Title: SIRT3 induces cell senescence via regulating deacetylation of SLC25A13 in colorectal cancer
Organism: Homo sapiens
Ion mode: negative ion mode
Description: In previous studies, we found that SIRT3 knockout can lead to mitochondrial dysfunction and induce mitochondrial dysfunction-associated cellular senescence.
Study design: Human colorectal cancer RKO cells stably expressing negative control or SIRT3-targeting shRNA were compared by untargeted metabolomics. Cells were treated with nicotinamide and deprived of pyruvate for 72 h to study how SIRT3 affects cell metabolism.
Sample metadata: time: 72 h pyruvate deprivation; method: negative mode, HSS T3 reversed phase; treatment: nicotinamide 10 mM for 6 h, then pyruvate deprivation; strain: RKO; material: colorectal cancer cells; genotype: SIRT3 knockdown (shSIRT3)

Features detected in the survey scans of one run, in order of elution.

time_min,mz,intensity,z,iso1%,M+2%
9.46,108.0184,6.6e5,-,-,-
9.46,123.0545,5.4e5,-,-,-
9.46,155.0444,4.6e5,-,-,-
9.46,152.0698,4.6e5,-,-,-
9.46,422.1374,4.5e5,-,-,-
9.46,149.0451,3.9e5,-,-,-
9.46,138.0654,3.7e5,-,-,-
9.46,150.0654,3.4e5,-,-,-
9.46,349.2075,2.9e5,-,-,-
9.46,138.0290,2.8e5,-,-,-
9.46,116.0235,2.4e5,-,-,-
9.46,390.9976,2.0e5,-,-,-
9.46,82.0392,1.9e5,-,-,-
9.46,618.3039,1.9e5,-,-,-
9.46,134.0705,1.8e5,-,-,-
9.46,205.0713,1.8e5,-,-,-
9.46,177.0764,1.8e5,-,-,-
9.46,162.0291,1.7e5,-,-,-
9.47,122.0341,1.0e6,-,-,-
9.47,387.0018,9.7e5,1,13,56
9.47,93.0075,5.4e5,-,-,-
9.47,573.2940,5.1e5,-,-,-
9.47,309.0593,3.2e5,-,-,-
9.47,291.0722,2.6e5,-,-,-
9.47,209.0654,2.4e5,-,-,-
9.47,162.0655,2.4e5,-,-,-
9.49,448.1530,1.1e6,1,24,-
9.49,119.0331,4.2e5,-,-,-
9.51,1038.0180,6.3e5,2,142,-
9.51,209.0779,4.5e5,-,-,-
9.51,287.0211,4.2e5,-,-,-
9.51,125.0953,4.2e5,-,-,-
9.51,193.0490,3.6e5,-,-,-
9.51,157.0852,3.1e5,-,-,-
9.51,112.0497,3.0e5,-,-,-
9.52,498.2262,4.4e5,-,-,-
9.54,155.0696,1.7e5,-,-,-
9.56,333.0901,1.7e6,1,16,-
9.56,401.0762,3.8e5,1,29,-
9.56,343.2112,2.2e5,-,-,-
9.57,574.2781,3.5e5,-,-,-
9.59,163.0382,2.9e5,-,-,-
9.59,524.2051,2.3e5,-,-,-
9.61,214.1433,1.5e6,-,-,-
9.61,542.2157,1.0e6,1,21,-
9.61,215.0336,2.2e5,-,-,-
9.61,309.9620,2.0e5,-,-,-
9.62,221.0805,2.2e5,-,-,-
9.64,187.9402,5.7e5,-,-,-
9.64,324.9637,3.4e5,-,-,-
9.64,247.0211,3.3e5,-,-,-
9.64,337.1216,3.1e5,-,-,-
9.64,460.2106,1.7e5,-,-,-
9.67,91.0282,3.3e5,-,-,-
9.67,159.8850,1.8e5,-,-,-
9.69,243.1225,1.8e5,-,-,-
9.71,207.0106,3.0e5,-,-,-
9.72,244.0636,5.0e5,-,-,-
9.72,249.0214,3.1e5,-,-,-
9.72,146.9215,3.0e5,-,-,-
9.72,229.9358,2.6e5,-,-,-
9.72,144.0549,1.9e5,-,-,-
9.76,454.1096,1.3e6,1,24,-
9.76,199.0960,3.8e5,-,-,-
9.76,91.0282,3.4e5,-,-,-
9.77,299.9178,3.3e5,-,-,-
9.77,386.2103,3.0e5,-,-,-
9.77,321.1905,2.8e5,-,-,-
9.77,227.1275,2.6e5,-,-,-
9.79,192.9272,1.7e6,-,-,-
9.79,144.0436,1.5e6,-,-,-
9.79,371.0579,1.4e6,1,24,-
9.79,212.0914,5.7e5,-,-,-
9.82,226.1071,2.1e6,1,13,-
9.82,145.0852,1.2e6,-,-,-
9.84,374.2533,3.9e5,-,-,-
9.84,401.0763,3.2e5,-,-,-
9.84,104.0235,2.0e5,-,-,-
9.84,269.1205,1.9e5,-,-,-
9.86,200.0913,2.6e5,-,-,-
9.91,314.0692,3.8e5,-,-,-
9.91,578.2140,2.0e5,-,-,-
9.92,602.3093,1.5e6,1,40,-
9.92,282.0970,6.2e5,-,-,-
9.92,163.0383,3.2e5,-,-,-
9.92,474.2261,1.8e5,-,-,-
9.94,338.0113,3.4e5,-,-,-
9.96,450.1687,6.8e5,1,19,-
9.97,260.0916,2.0e6,1,16,-
9.97,482.1407,4.4e5,-,-,-
9.97,543.2469,3.4e5,-,-,-
9.97,91.0282,2.9e5,-,-,-
9.97,673.3828,2.2e5,-,-,-
9.97,148.9372,2.2e5,-,-,-
9.97,187.0054,2.1e5,-,-,-
9.97,272.1857,2.1e5,-,-,-
9.99,232.9299,5.1e5,1,17,-
10.01,169.0853,2.0e5,-,-,-
10.02,362.8739,5.3e5,-,-,-
10.02,416.2460,4.2e5,1,25,-
10.02,337.1855,1.8e5,-,-,-
10.04,357.2203,8.7e5,-,-,-
10.04,159.1009,4.5e5,-,-,-
10.06,260.0587,1.4e6,-,-,-
10.06,301.2120,7.7e5,-,-,-
10.06,91.0282,2.9e5,-,-,-
10.06,234.0758,2.3e5,-,-,-
10.07,171.1009,4.6e5,-,-,-
10.07,600.2936,2.8e5,-,-,-
10.09,193.0490,7.0e5,-,-,-
10.09,552.3288,2.1e5,-,-,-
10.09,260.9150,1.9e5,-,-,-
10.11,423.1215,3.6e5,-,-,-
10.12,370.1678,1.4e6,1,18,-
10.12,283.1361,6.3e5,-,-,-
10.16,137.0225,1.8e6,1,9,11
10.16,150.0001,1.5e6,-,-,-
10.16,134.8632,8.8e5,-,-,-
10.16,241.0493,7.1e5,1,18,-
10.16,273.1332,5.1e5,-,-,-
10.16,459.1644,4.4e5,-,-,-
10.16,465.7845,2.2e5,-,-,-
10.16,505.1698,2.0e5,-,-,-
10.17,93.0327,3.7e5,-,-,-
10.19,213.1117,3.9e5,-,-,-
10.21,673.3824,3.6e5,-,-,-
10.22,511.7899,7.6e5,-,-,-
10.22,417.1802,6.6e5,-,-,-
10.22,371.2424,3.5e5,-,-,-
10.22,379.2321,1.8e5,-,-,-
10.24,369.2267,8.1e5,1,23,-
10.26,526.2208,1.2e6,1,22,-
10.26,287.1390,4.6e5,-,-,-
10.26,428.1115,2.2e5,-,-,-
10.27,464.1841,1.4e6,1,26,-
10.27,122.0341,8.4e5,-,-,-
10.27,124.0497,4.7e5,-,-,-
10.27,91.0282,3.7e5,-,-,-
10.27,147.0658,2.5e5,-,-,-
10.27,133.0502,2.4e5,-,-,-
10.27,120.0184,2.4e5,-,-,-
10.27,173.0450,2.4e5,-,-,-
10.27,90.0079,2.0e5,-,-,-
10.29,225.1118,3.3e5,-,-,-
10.29,509.7951,2.1e5,-,-,-
10.29,539.7849,1.9e5,-,-,-
10.31,226.1070,8.7e5,-,-,-
10.31,228.9927,1.9e5,-,-,-
10.32,132.8660,1.6e6,-,-,-
10.32,167.9299,8.6e5,-,-,-
10.32,123.9001,3.8e5,-,-,-
10.34,496.0233,2.4e5,-,-,-
10.34,495.9275,2.2e5,-,-,-
10.34,493.9313,2.1e5,-,-,-
10.35,401.0770,2.1e6,1,17,-
10.35,396.0852,9.6e5,-,-,-
10.35,479.0198,6.9e5,1,26,59
10.35,828.4206,5.7e5,1,46,-
10.35,667.1876,5.5e5,-,-,-
10.35,590.3441,5.2e5,1,34,-
10.35,418.0672,5.0e5,-,-,-
10.35,136.8613,4.9e5,-,-,-
10.35,379.0954,3.7e5,-,-,-
10.35,369.0665,2.8e5,-,-,-
10.35,458.9622,2.2e5,-,-,-
10.37,285.1249,8.1e5,1,19,-
10.37,260.0915,6.3e5,-,-,-
10.37,330.0969,4.0e5,-,-,-
10.37,492.0281,2.3e5,-,-,-
10.39,527.3541,1.5e6,1,22,-
10.39,576.2723,6.5e5,-,-,-
10.39,91.0281,3.1e5,-,-,-
10.39,195.8093,2.4e5,-,-,-
10.39,199.8033,2.2e5,-,-,-
10.39,459.1643,2.2e5,-,-,-
10.40,310.1622,2.0e6,-,-,-
10.40,737.5058,1.1e6,1,50,-
10.40,305.1704,6.7e5,-,-,-
10.40,296.1125,6.5e5,-,-,-
10.40,278.1514,6.4e5,-,-,-
10.40,342.0994,6.3e5,-,-,-
10.40,225.1482,5.2e5,-,-,-
10.40,426.1433,5.1e5,-,-,-
10.40,243.1724,3.6e5,-,-,-
10.40,763.5219,3.5e5,1,49,-
10.40,491.1903,2.9e5,-,-,-
10.40,433.1024,2.5e5,-,-,-
10.40,280.1488,2.3e5,-,-,-
10.40,429.1080,2.2e5,-,-,-
10.42,498.1685,6.3e5,1,26,-
10.42,388.1047,5.7e5,-,-,-
10.42,390.1051,4.5e5,-,-,-
10.42,344.0995,2.8e5,-,-,-
10.42,164.8343,2.6e5,-,-,-
10.42,498.2879,1.8e5,-,-,-
10.44,526.1631,2.0e6,1,29,-
10.44,159.1008,4.9e5,-,-,-
10.44,129.9739,4.7e5,-,-,-
10.44,507.7954,2.5e5,-,-,-
10.44,512.7911,1.8e5,-,-,-
10.45,412.3162,1.4e6,1,25,-
10.47,91.0282,2.4e5,-,-,-
10.49,96.8359,3.5e5,-,-,-
10.49,546.2795,2.5e5,-,-,-
10.49,504.2695,2.4e5,-,-,-
10.50,528.2917,1.8e5,-,-,-
10.52,248.0962,7.0e5,-,-,-
10.52,255.1160,6.7e5,-,-,-
10.52,169.9270,3.5e5,-,-,-
10.52,311.0918,2.3e5,-,-,-
10.52,526.2552,2.1e5,-,-,-
10.54,685.1976,6.9e5,1,43,-
10.54,113.0589,1.9e5,-,-,-
10.55,443.1692,9.1e5,-,-,-
10.55,255.0650,6.1e5,-,-,-
10.55,489.1748,4.9e5,-,-,-
10.55,227.1274,4.3e5,-,-,-
10.55,112.0214,2.2e5,-,-,-
10.55,180.9714,1.7e5,-,-,-
10.57,253.1432,2.0e5,-,-,-
10.59,244.1363,5.3e5,-,-,-
10.59,248.5804,4.1e5,-,-,-
10.59,226.0680,2.6e5,-,-,-
10.60,254.1748,4.1e5,-,-,-
10.60,173.1165,3.2e5,-,-,-
10.63,376.2688,4.1e5,-,-,-
10.63,197.8062,3.3e5,-,-,-
10.65,165.9772,1.4e6,-,-,-
10.65,181.9722,4.5e5,-,-,-
10.65,185.1166,1.8e5,-,-,-
10.67,657.3876,2.0e6,1,35,10
10.67,154.9886,3.8e5,-,-,-
10.67,285.2059,1.8e5,-,-,-
10.68,489.1748,2.0e6,1,31,-
10.68,183.0030,8.6e5,-,-,-
10.68,858.5182,2.2e5,-,-,-
10.68,151.0593,1.7e5,-,-,-
10.70,172.0056,2.1e5,-,-,-
10.72,229.1431,9.0e5,-,-,-
10.72,309.1729,3.8e5,-,-,-
10.72,151.0382,3.8e5,-,-,-
10.72,182.0078,2.3e5,-,-,-
10.72,325.1998,2.2e5,-,-,-
10.72,128.0156,2.1e5,-,-,-
10.73,387.2848,7.8e5,-,-,-
10.73,409.2343,1.9e5,-,-,-
10.73,582.3382,1.9e5,-,-,-
10.75,152.0335,1.1e6,-,-,-
10.75,475.1955,7.4e5,-,-,-
10.75,584.3551,2.3e5,-,-,-
10.75,712.2744,1.9e5,-,-,-
10.75,760.4773,1.8e5,-,-,-
10.77,256.1906,1.3e6,1,19,-
10.77,688.2589,4.8e5,1,45,-
10.77,329.2432,3.2e5,-,-,-
10.77,376.2689,3.2e5,-,-,-
10.78,491.1907,2.1e6,1,31,-
10.78,530.2999,1.8e6,1,29,30
10.78,557.3184,1.8e6,-,-,-
10.78,540.2859,6.6e5,1,29,-
10.78,445.1851,6.4e5,-,-,-
10.78,149.0587,2.4e5,-,-,-
10.78,540.2734,2.2e5,-,-,-
10.78,552.3289,2.2e5,-,-,-
10.78,487.1595,2.0e5,-,-,-
10.80,1035.6596,1.0e6,1,57,22
10.80,135.0831,2.2e5,-,-,-
10.80,255.2315,1.8e5,-,-,-
10.80,102.9549,1.7e5,-,-,-
10.81,612.2583,6.3e5,1,40,-
10.81,578.3562,3.4e5,-,-,-
10.81,281.2472,2.1e5,-,-,-
10.81,690.2548,2.0e5,-,-,-
10.81,592.2990,1.9e5,-,-,-
10.83,599.3179,1.7e6,-,-,-
10.83,248.0788,1.1e6,-,-,-
10.83,569.2706,6.7e5,1,36,-
10.83,430.0817,5.0e5,-,-,-
10.83,558.3233,4.4e5,-,-,-
10.83,578.2837,2.9e5,-,-,-
10.83,566.2978,2.1e5,-,-,-
10.83,568.2660,2.1e5,-,-,-
10.85,522.2815,1.2e6,-,-,-
10.85,253.1433,9.5e5,-,-,-
10.85,686.2577,4.6e5,-,-,-
10.87,619.2862,1.9e6,1,34,-
10.87,233.9290,1.8e5,-,-,-
10.88,883.5307,7.6e5,1,56,-
10.88,600.3214,5.8e5,-,-,-
10.88,760.5108,4.9e5,-,-,-
10.88,118.0279,3.7e5,-,-,-
10.88,159.0282,2.0e5,-,-,-
10.88,511.3215,1.8e5,-,-,-
10.90,429.0782,1.8e6,-,-,-
10.90,835.5291,1.2e6,-,-,-
10.90,468.2710,8.9e5,-,-,-
10.90,523.2851,3.9e5,-,-,-
10.90,213.0138,1.9e5,-,-,-
10.91,284.1855,4.6e5,-,-,-
10.91,690.2992,2.0e5,-,-,-
10.91,283.1902,1.8e5,-,-,-
10.93,556.3222,1.6e6,-,-,-
10.93,293.1781,6.6e5,-,-,-
10.93,173.1165,5.8e5,-,-,-
10.93,811.5293,3.9e5,1,37,-
10.93,572.2900,3.8e5,-,-,-
10.93,169.0853,2.5e5,-,-,-
10.93,197.8063,2.4e5,-,-,-
10.95,200.1177,1.5e6,-,-,-
10.95,269.1383,1.1e6,1,19,-
10.95,324.1988,7.5e5,-,-,-
10.95,325.2012,3.4e5,-,-,-
10.96,297.1181,1.0e6,-,-,-
10.96,481.0401,3.6e5,-,-,-
10.96,315.1799,3.3e5,-,-,-
10.98,343.0709,1.6e6,1,29,-
10.98,510.3180,7.1e5,-,-,-
10.98,329.2321,5.6e5,-,-,-
10.98,251.1128,5.4e5,-,-,-
10.98,227.1274,3.4e5,-,-,-
10.98,430.3155,3.0e5,-,-,-
10.98,635.2580,2.0e5,-,-,-
10.99,439.1509,9.2e5,1,25,41
10.99,173.9244,6.2e5,-,-,-
10.99,333.0901,5.3e5,-,-,-
10.99,510.2903,4.3e5,-,-,-
10.99,346.2949,3.1e5,-,-,-
10.99,237.1118,2.8e5,-,-,-
10.99,163.8956,2.1e5,-,-,-
11.01,810.5259,8.1e5,-,-,-
11.01,172.0784,4.4e5,-,-,-
11.01,836.5326,4.2e5,-,-,-
11.01,306.0583,2.1e5,-,-,-
11.03,447.0889,1.8e6,1,30,-
11.03,289.0680,1.1e6,-,-,-
11.03,438.2976,7.8e5,1,29,-
11.03,177.0903,3.6e5,-,-,-
11.03,91.0282,2.7e5,-,-,-
11.03,716.4118,2.6e5,-,-,-
11.03,554.3803,2.4e5,-,-,-
11.03,104.0235,1.8e5,-,-,-
11.04,290.1961,6.2e5,-,-,-
11.04,742.4271,4.1e5,-,-,-
11.06,786.5258,1.2e6,1,53,-
11.06,243.1588,1.2e6,-,-,-
11.06,885.5458,1.1e6,-,-,-
11.06,187.1323,4.5e5,-,-,-
11.06,504.3074,4.5e5,-,-,-
11.06,193.0337,3.1e5,-,-,-
11.08,380.2190,5.6e5,-,-,-
11.08,857.5146,4.7e5,-,-,-
11.08,258.1521,4.1e5,-,-,-
11.08,612.3488,3.3e5,-,-,-
11.08,484.2748,3.1e5,-,-,-
11.08,464.3007,2.7e5,-,-,-
11.08,564.3284,2.1e5,-,-,-
11.08,887.5535,2.1e5,-,-,-
11.08,489.1751,2.0e5,-,-,-
11.09,469.2551,3.1e5,-,-,-
11.11,470.2866,4.3e5,-,-,-
11.11,722.5100,2.3e5,-,-,-
11.12,286.1283,1.1e6,-,-,-
11.12,621.3016,4.3e5,-,-,-
11.12,468.2709,3.9e5,-,-,-
11.12,206.0628,3.4e5,-,-,-
11.14,166.0491,4.1e5,-,-,-
11.14,494.2508,3.0e5,-,-,-
11.14,445.1846,3.0e5,-,-,-
11.14,427.0626,2.5e5,-,-,-
11.14,255.1048,2.3e5,-,-,-
11.14,585.3490,2.3e5,-,-,-
11.14,538.3491,2.0e5,-,-,-
11.14,113.0337,2.0e5,-,-,-
11.16,193.0853,3.3e5,-,-,-
11.16,553.3610,2.4e5,-,-,-
11.18,510.2891,8.1e5,-,-,-
11.18,764.5781,5.3e5,1,55,-
11.18,508.3390,5.1e5,-,-,-
11.18,712.2743,3.1e5,-,-,-
11.18,794.5422,2.6e5,-,-,-
11.18,511.2845,2.4e5,-,-,-
11.18,85.0276,1.9e5,-,-,-
11.19,806.5794,1.2e6,-,-,-
11.19,483.2708,1.1e6,-,-,-
11.19,473.1796,1.1e6,1,30,-
11.19,571.2864,9.6e5,-,-,-
11.19,434.1745,7.1e5,1,37,-
11.19,331.2476,5.7e5,-,-,-
11.19,886.5494,5.5e5,-,-,-
11.19,855.6559,4.8e5,-,-,-
11.19,584.2969,2.6e5,-,-,-
11.19,721.5382,1.8e5,-,-,-
11.21,466.2918,1.5e6,1,35,-
11.21,446.2293,1.1e6,-,-,-
11.21,455.2395,4.0e5,-,-,-
11.21,393.1702,2.4e5,-,-,-
11.21,701.5288,2.4e5,-,-,-
11.21,792.6008,2.2e5,-,-,-
11.22,552.2708,4.1e5,-,-,-
11.22,469.3628,3.1e5,-,-,-
